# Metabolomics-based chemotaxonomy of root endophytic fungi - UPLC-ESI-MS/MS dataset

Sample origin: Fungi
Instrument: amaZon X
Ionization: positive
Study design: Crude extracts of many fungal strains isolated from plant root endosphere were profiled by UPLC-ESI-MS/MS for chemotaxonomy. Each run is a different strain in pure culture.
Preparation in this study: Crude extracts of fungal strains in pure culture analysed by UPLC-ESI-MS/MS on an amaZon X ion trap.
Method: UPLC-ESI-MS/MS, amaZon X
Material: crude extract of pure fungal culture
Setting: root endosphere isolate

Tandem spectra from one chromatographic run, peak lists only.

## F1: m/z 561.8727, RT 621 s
```
	273.204;66
	279.235;57
	287.164;95
	291.143;61
	293.183;75
	305.270;85
	307.263;169
	319.325;151
	321.301;85
	333.247;67
	395.354;56
	399.297;183
	400.308;55
	403.323;80
	405.332;99
	413.345;169
	414.320;55
	417.348;231
	419.470;190
	427.371;111
	431.414;649
	432.430;205
	433.429;283
	435.418;113
	445.448;255
	446.359;72
	447.506;136
	449.331;362
	450.298;58
	463.356;132
	507.413;194
	525.453;1000
	526.481;422
	527.529;59
	543.426;821
	544.443;284
```

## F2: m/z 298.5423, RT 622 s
```
	123.147;163
	174.955;59
	189.959;146
	199.928;70
	207.052;659
	245.059;284
	251.147;389
	256.178;260
	261.868;130
	263.053;380
	263.242;923
	264.059;764
	278.237;517
	279.133;547
	280.115;474
	280.305;1000
	281.219;627
```

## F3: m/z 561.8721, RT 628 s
```
	195.136;86
	293.223;77
	307.237;191
	321.268;117
	335.321;76
	385.217;72
	391.333;124
	395.343;103
	399.352;173
	403.318;82
	405.381;301
	413.326;164
	417.349;314
	418.402;97
	419.440;313
	421.366;124
	427.376;102
	431.373;579
	432.381;215
	433.393;260
	435.325;183
	445.406;316
	446.413;136
	447.371;113
	449.369;365
	463.369;189
	501.198;161
	507.453;116
	525.486;1000
	526.461;399
	527.393;116
	542.269;99
	543.379;855
	543.572;140
	544.419;585
	545.488;96
```

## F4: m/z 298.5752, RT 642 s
```
	121.116;88
	165.053;101
	177.115;46
	261.177;73
	270.307;164
	278.241;154
	279.122;1000
	280.209;79
```

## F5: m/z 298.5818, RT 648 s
```
	111.991;44
	121.025;60
	134.991;73
	168.959;64
	177.116;51
	183.133;544
	192.209;100
	209.080;88
	214.990;74
	217.272;82
	223.197;181
	233.959;109
	243.067;77
	247.303;194
	261.284;46
	262.166;132
	263.178;145
	270.178;46
	278.902;72
	279.165;1000
	280.125;304
	280.336;44
```

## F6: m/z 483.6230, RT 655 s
```
	139.045;276
	165.163;46
	169.928;46
	194.912;60
	217.122;1000
	233.221;53
	241.009;134
	251.150;549
	252.178;70
	253.217;41
	258.981;140
	277.168;264
	278.272;45
	307.081;189
	327.124;57
	335.152;83
	353.136;580
	354.126;199
	355.061;77
	359.135;74
	371.162;583
	372.160;136
	373.211;98
	383.178;53
	423.205;42
	428.426;48
	464.319;110
	465.332;127
```

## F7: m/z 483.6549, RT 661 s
```
	139.070;183
	183.140;70
	196.916;70
	217.146;442
	225.085;89
	251.156;292
	277.184;249
	283.242;313
	350.084;128
	353.075;283
	353.266;131
	354.275;84
	371.127;345
	372.133;126
	373.169;82
	400.106;65
	402.360;206
	403.469;74
	404.801;67
	418.928;69
	421.410;90
	422.219;74
	423.290;81
	424.301;62
	425.260;65
	426.168;83
	439.232;219
	440.401;70
	441.227;106
	447.264;126
	449.278;79
	464.100;67
	464.332;101
	465.337;1000
	466.269;341
	467.314;284
```

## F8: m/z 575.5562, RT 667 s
```
	455.343;1000
	456.315;267
	471.302;40
	495.282;202
```

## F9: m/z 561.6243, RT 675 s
```
	261.023;174
	297.272;141
	309.261;226
	314.991;138
	327.174;207
	338.986;294
	347.240;124
	350.147;127
	395.272;153
	398.085;170
	408.209;193
	409.210;241
	424.272;133
	431.928;154
	445.178;278
	449.114;131
	450.277;174
	479.178;127
	487.259;198
	487.706;130
	488.366;123
	500.071;328
	500.960;141
	514.209;171
	517.242;125
	518.585;136
	524.494;143
	525.289;234
	526.322;225
	527.209;219
	539.501;156
	540.490;131
	542.386;592
	543.322;1000
	544.397;233
	545.371;259
```

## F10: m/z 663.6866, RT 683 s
```
	335.078;49
	336.107;92
	338.097;71
	349.149;133
	364.259;60
	387.417;52
	405.081;58
	450.167;65
	455.367;58
	462.184;48
	481.172;48
	507.122;53
	525.395;63
	538.179;70
	543.335;1000
	544.285;249
	545.240;74
	549.279;184
	551.304;311
	552.288;155
	583.170;87
	591.210;59
	604.205;77
	605.419;86
	607.353;282
	608.332;60
	617.368;71
	626.287;58
	627.320;62
	629.387;62
	633.142;52
	644.363;102
	645.431;146
	646.252;208
	646.455;91
	647.298;121
```

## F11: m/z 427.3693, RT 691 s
```
	255.167;63
	257.169;41
	267.086;51
	283.169;126
	285.132;84
	297.169;50
	301.088;143
	302.133;42
	309.283;131
	311.290;248
	315.185;61
	339.222;58
	363.260;61
	365.214;92
	379.217;42
	381.321;84
	382.298;43
	389.307;107
	390.278;49
	391.276;322
	392.258;45
	407.274;418
	408.279;245
	409.260;1000
	410.247;218
```

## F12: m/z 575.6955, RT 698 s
```
	183.118;144
	249.082;106
	280.053;188
	310.186;120
	383.185;92
	393.141;1000
	394.161;245
	396.187;97
	399.279;91
	410.472;140
	413.311;130
	414.291;186
	416.934;86
	419.324;142
	421.355;100
	448.178;121
	476.161;166
	489.020;133
	493.772;100
	499.307;203
	507.366;87
	517.211;157
	528.269;110
	531.336;130
	532.339;96
	540.008;123
	540.284;180
	541.378;198
	555.739;174
	556.307;300
	557.218;157
	557.533;288
	558.347;864
	559.394;251
	560.246;142
	567.233;98
```
